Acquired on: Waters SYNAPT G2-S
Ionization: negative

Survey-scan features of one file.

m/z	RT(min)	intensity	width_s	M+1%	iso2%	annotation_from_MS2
409.110	6.37	3.6e3	13	-	-
523.175	6.37	3.5e3	17	-	-
225.113	6.37	3.2e3	52	-	-
271.155	6.37	2.4e3	52	-	-
341.158	6.37	2.2e3	37	-	-
525.232	6.37	1.9e3	36	-	-
165.092	6.37	1.8e3	32	-	-
397.186	6.37	1.8e3	41	-	-
257.139	6.37	1.7e3	17	-	-
453.176	6.43	4.9e4	13	22	-
352.085	6.43	3.9e4	13	18	-	C16H18NO6S-
511.254	6.43	2.1e4	17	25	-
213.113	6.43	1.6e4	24	-	-
272.129	6.43	9.7e3	22	-	-
299.186	6.43	6.4e3	17	-	-
303.145	6.43	4.5e3	24	-	-
521.163	6.43	4.0e3	17	-	-
469.169	6.43	3.0e3	32	-	-
375.201	6.43	2.4e3	24	-	-
387.127	6.43	2.3e3	41	-	-
359.171	6.43	1.7e3	22	-	-
343.139	6.51	1.1e5	13	15	-
175.025	6.51	2.3e4	20	7	-
373.149	6.51	2.1e4	20	-	-
385.168	6.51	1.6e4	24	22	-
411.126	6.51	1.6e4	13	-	-	C17H24NaO10-
113.024	6.51	1.6e4	20	-	-
389.181	6.51	1.1e4	41	19	-
515.285	6.51	9.9e3	17	-	-
162.023	6.51	7.5e3	17	-	-
471.222	6.51	7.2e3	22	-	-
501.233	6.51	2.5e3	24	34	-
290.143	6.51	1.7e3	29	-	-
255.160	6.51	1.6e3	66	-	-
369.173	6.57	1.1e5	17	-	-
527.212	6.57	3.3e4	12	-	-
429.176	6.57	1.5e4	17	18	-
443.192	6.57	1.2e4	17	-	-
411.202	6.57	1.1e4	20	27	-
425.145	6.57	1.0e4	20	-	-
281.176	6.57	9.5e3	17	-	-
169.123	6.57	6.4e3	25	-	-
167.108	6.57	5.3e3	29	-	-
545.129	6.57	5.2e3	20	-	-
523.254	6.57	5.0e3	20	-	-
235.095	6.57	5.0e3	25	-	-
596.273	6.57	2.8e3	12	-	-
417.176	6.57	2.7e3	20	-	-
373.186	6.57	2.5e3	17	-	-
451.159	6.57	2.3e3	20	-	-
331.140	6.57	2.3e3	29	-	-
427.160	6.57	2.3e3	25	-	-
505.265	6.65	4.8e4	15	26	-
367.212	6.65	4.0e4	15	-	-
481.243	6.65	1.6e4	15	33	-
401.181	6.65	1.4e4	15	-	-
457.206	6.65	4.9e3	45	17	-
491.213	6.65	4.4e3	20	-	-
215.129	6.65	4.3e3	12	-	-
483.257	6.65	2.7e3	20	-	-
485.237	6.65	2.7e3	57	22	-
530.297	6.65	2.6e3	20	-	-
549.232	6.65	1.9e3	20	-	-
365.196	6.65	1.8e3	34	-	-
305.161	6.71	5.3e4	17	-	-
469.207	6.71	4.4e4	12	-	-
487.254	6.71	1.6e4	20	26	-
526.247	6.71	1.5e4	24	46	-
463.234	6.71	1.3e4	29	-	-
459.223	6.71	7.6e3	29	21	-
343.213	6.71	7.0e3	17	25	-
413.181	6.71	6.6e3	20	21	-
415.161	6.71	4.6e3	15	-	-
297.171	6.71	3.6e3	41	20	-
441.175	6.71	3.2e3	17	-	-
409.186	6.71	2.8e3	20	-	-
411.238	6.71	2.7e3	17	-	-
385.186	6.71	2.4e3	29	-	-
643.370	6.71	2.2e3	15	-	-
581.296	6.71	2.1e3	20	-	-
671.400	6.71	1.6e3	29	-	-
329.161	6.77	4.5e4	12	16	-
435.223	6.77	1.3e4	29	-	-
532.313	6.77	8.0e3	12	-	-
427.197	6.77	7.9e3	15	22	-
397.148	6.77	5.0e3	12	-	-
315.181	6.77	4.8e3	15	-	-
525.269	6.77	4.3e3	29	-	-
162.023	6.77	3.9e3	15	-	-
249.112	6.77	2.5e3	20	-	-
283.192	6.77	2.0e3	20	-	-
407.280	6.85	4.6e4	20	23	-
349.202	6.85	2.9e4	17	21	-
227.129	6.85	8.0e3	17	-	-
475.266	6.85	6.7e3	37	-	-
419.191	6.85	3.1e3	29	-	-
403.197	6.85	2.9e3	42	24	-
351.217	6.85	2.7e3	29	-	-
483.186	6.85	1.8e3	29	-	-
257.176	6.85	1.7e3	20	-	-
371.207	6.85	1.6e3	20	-	-
495.223	6.90	7.9e4	17	-	-
451.070	6.90	7.8e4	17	-	-
399.163	6.90	6.3e4	24	-	-
415.197	6.90	2.7e4	20	21	-
224.061	6.90	8.4e3	65	21	-
511.218	6.90	7.5e3	29	-	-
313.165	6.90	7.1e3	17	-	-
567.316	6.90	6.6e3	25	-	-
469.226	6.90	4.4e3	12	33	-
509.275	6.90	4.3e3	29	-	-
209.119	6.90	1.8e3	22	-	-
333.155	6.90	1.8e3	22	-	-
367.158	6.99	1.3e5	13	-	-
497.275	6.99	1.3e5	17	25	5
417.212	6.99	6.4e4	17	20	-
441.212	6.99	2.8e4	17	-	-
461.239	6.99	2.3e4	20	23	-
345.155	6.99	2.3e4	17	17	-
429.176	6.99	1.7e4	12	20	-
439.195	6.99	9.6e3	17	28	-
513.269	6.99	8.4e3	17	34	-
565.262	6.99	6.8e3	29	-	-
483.220	6.99	4.0e3	17	-	-
213.150	6.99	3.3e3	17	-	-
415.234	6.99	3.3e3	29	-	-
509.201	6.99	2.8e3	32	-	-
251.128	6.99	2.1e3	20	-	-
528.263	7.04	6.2e4	13	29	-
465.137	7.04	2.0e4	12	-	-
509.238	7.04	9.1e3	25	34	-
391.196	7.04	7.9e3	20	-	-
229.144	7.04	7.6e3	17	-	-
193.035	7.04	6.5e3	17	-	-
551.248	7.04	3.7e3	13	-	-
341.196	7.04	3.6e3	17	-	-
627.373	7.04	3.4e3	17	39	-
467.210	7.04	3.1e3	17	-	-
353.233	7.04	2.6e3	20	-	-
427.232	7.04	2.5e3	24	-	-
495.260	7.04	1.7e3	25	-	-
465.249	7.13	6.3e5	12	-	-
533.236	7.13	4.2e4	12	-	-
378.101	7.13	1.8e4	17	-	-
193.124	7.13	8.3e3	12	-	-
455.227	7.13	5.7e3	15	27	-
431.226	7.13	4.0e3	29	-	-
491.321	7.13	3.6e3	15	-	-
298.144	7.13	2.9e3	12	-	-
253.145	7.13	1.9e3	40	-	-
369.174	7.18	7.9e5	17	17	-
471.240	7.18	5.9e3	33	22	-
499.290	7.18	4.2e3	17	24	-
443.227	7.18	3.0e3	37	35	-
655.405	7.18	2.5e3	15	-	-
238.077	7.18	2.0e3	32	27	-
565.300	7.18	1.8e3	12	-	-
285.170	7.18	1.7e3	41	-	-
349.201	7.24	1.2e4	15	22	-
516.291	7.24	1.1e4	24	31	-
463.254	7.24	5.8e3	20	-	-
460.291	7.24	1.6e3	20	-	-
413.217	7.32	2.0e5	17	19	4
489.269	7.32	4.9e4	17	22	-
493.242	7.32	2.5e4	20	-	-
481.204	7.32	1.9e4	17	25	-
419.227	7.32	1.9e4	17	-	-
514.275	7.32	1.6e4	17	34	-
607.347	7.32	3.1e3	28	-	-
333.191	7.32	2.2e3	12	-	-
549.190	7.32	2.2e3	20	-	-
433.243	7.32	1.6e3	40	17	-
567.315	7.38	2.3e4	20	-	-
293.178	7.38	3.3e3	35	22	-
315.180	7.38	2.9e3	24	-	-
280.621	7.38	2.4e3	64	-	-
491.320	7.38	2.3e3	33	-	-
243.160	7.46	5.4e3	17	-	-
445.243	7.46	4.7e3	21	27	-
535.252	7.46	1.7e3	17	-	-
393.190	7.46	1.6e3	20	-	-
495.258	7.52	2.2e4	20	-	-
395.206	7.52	1.9e4	20	24	-
325.183	7.52	1.9e4	61	21	-
335.186	7.52	3.3e3	13	-	-
463.193	7.52	2.8e3	20	21	-
471.258	7.52	2.6e3	28	-	-
473.274	7.66	7.2e3	20	30	-
373.186	7.66	2.6e3	15	-	-
255.159	7.66	1.9e3	28	-	-
491.284	7.71	5.5e3	15	-	-
481.278	7.71	4.3e3	20	32	9
257.175	7.71	3.9e3	23	-	-
399.200	7.79	2.9e3	13	-	-
315.253	7.79	1.7e3	13	-	-
288.619	7.85	1.9e3	51	34	-
397.222	7.93	1.6e4	13	-	-
385.222	7.93	3.1e3	25	-	-
116.929	8.59	1.0e4	161	-	-
233.155	8.59	2.9e3	16	-	-
337.204	8.73	2.5e3	16	18	-
307.194	8.73	2.0e3	20	14	-
339.199	8.78	2.5e4	32	21	7
371.243	8.78	4.0e3	28	-	-
343.249	8.78	2.1e3	16	-	-
315.254	8.78	2.0e3	16	-	-
265.148	8.92	8.7e4	16	13	4
333.135	8.92	1.9e3	16	-	-
297.153	9.00	1.4e4	20	18	6
299.259	9.19	8.8e3	16	-	-
367.247	9.19	1.9e3	12	-	-
144.923	9.95	5.9e3	162	17	-
100.934	9.95	4.4e3	214	-	-
355.158	10.14	3.3e4	13	26	-
321.174	10.20	2.7e3	40	20	11
134.895	10.20	2.5e3	292	-	-
128.929	10.28	2.4e3	247	-	-
409.310	10.67	9.8e3	12	-	-
684.737	10.67	1.6e3	73	-	-
383.189	10.75	1.7e4	13	-	-
309.173	11.36	3.2e3	32	17	-
311.168	11.62	1.2e4	77	-	-
312.171	11.84	2.4e3	70	-	-
296.881	11.89	1.9e3	101	-	-
768.699	12.37	1.7e3	130	-	-
600.777	12.50	2.4e3	202	-	-
432.856	12.70	3.7e3	187	-	-
448.829	12.70	2.0e3	163	-	-
364.869	12.78	3.2e3	191	-	-
516.817	12.78	3.2e3	190	-	-
280.908	12.84	3.8e3	182	-	-
128.960	12.84	2.8e3	183	-	-
684.738	12.84	1.8e3	130	-	-
532.790	12.84	1.7e3	167	-	-
353.201	13.03	1.8e3	40	22	-
668.765	13.11	2.9e3	170	-	-
196.947	13.11	2.7e3	190	-	-
752.726	13.11	2.4e3	178	-	-
836.686	13.11	2.2e3	110	26	60
264.934	13.17	8.3e3	198	-	-
348.895	13.17	5.5e3	214	-	-
500.843	13.17	4.9e3	198	10	27
568.831	13.17	4.2e3	120	12	22
416.882	13.17	4.1e3	202	11	23
804.740	13.17	3.8e3	24	-	-
584.804	13.17	3.6e3	207	-	-
736.752	13.17	3.6e3	207	-	-
820.713	13.17	3.3e3	187	22	54
652.791	13.17	3.3e3	210	13	33
806.739	13.17	2.0e3	20	-	-
738.751	13.17	1.6e3	20	-	-
112.986	13.25	1.8e4	223	3	-
332.922	13.25	9.3e3	24	-	-
180.973	13.25	6.3e3	49	-	-
400.909	13.25	6.3e3	15	-	-
484.870	13.25	5.9e3	20	9	17
468.896	13.25	5.4e3	15	-	-
552.857	13.25	4.7e3	15	-	-
720.778	13.25	4.4e3	20	-	-
636.819	13.25	4.4e3	20	10	25
704.806	13.25	4.2e3	15	-	-
248.961	13.31	1.7e4	20	5	-
316.948	13.31	1.1e4	15	10	-
536.884	13.31	4.9e3	12	-	-
620.845	13.31	4.6e3	15	-	-
772.794	13.31	4.2e3	15	-	-
452.923	13.31	3.6e3	12	-	-
840.780	13.31	3.4e3	15	-	-
604.871	13.31	3.3e3	12	-	-
788.767	13.31	3.2e3	28	-	-
688.832	13.31	3.0e3	12	-	-
756.819	13.31	2.8e3	12	-	-
824.803	13.31	2.1e3	12	-	-
421.226	13.37	3.2e4	15	23	6
325.184	13.37	3.5e3	20	23	-
489.213	13.37	2.7e3	17	21	-
187.942	13.45	3.7e3	20	-	-
231.932	13.45	2.4e3	25	-	-
134.865	13.45	2.1e3	24	-	-
157.931	13.45	1.7e3	13	-	-
116.929	13.51	1.9e4	16	13	-
162.839	13.51	3.5e3	12	-	-
219.846	13.51	1.7e3	12	-	-
125.873	13.59	4.2e3	16	-	-
224.062	13.59	3.0e3	20	29	-
135.902	13.59	1.8e3	23	-	-
145.931	13.64	2.2e4	31	4	1
235.926	13.64	1.0e4	36	6	4
352.853	13.64	8.5e3	24	11	-
101.941	13.64	6.8e3	36	-	-
262.858	13.64	2.8e3	28	-	-
190.928	13.64	2.2e3	36	-	-
146.938	13.64	1.8e3	33	-	-
420.840	13.72	4.3e3	28	-	-
151.923	13.72	3.4e3	41	-	-
356.830	13.72	2.8e3	36	14	-
207.931	13.72	2.4e3	48	-	-
195.913	13.78	3.8e3	48	-	-
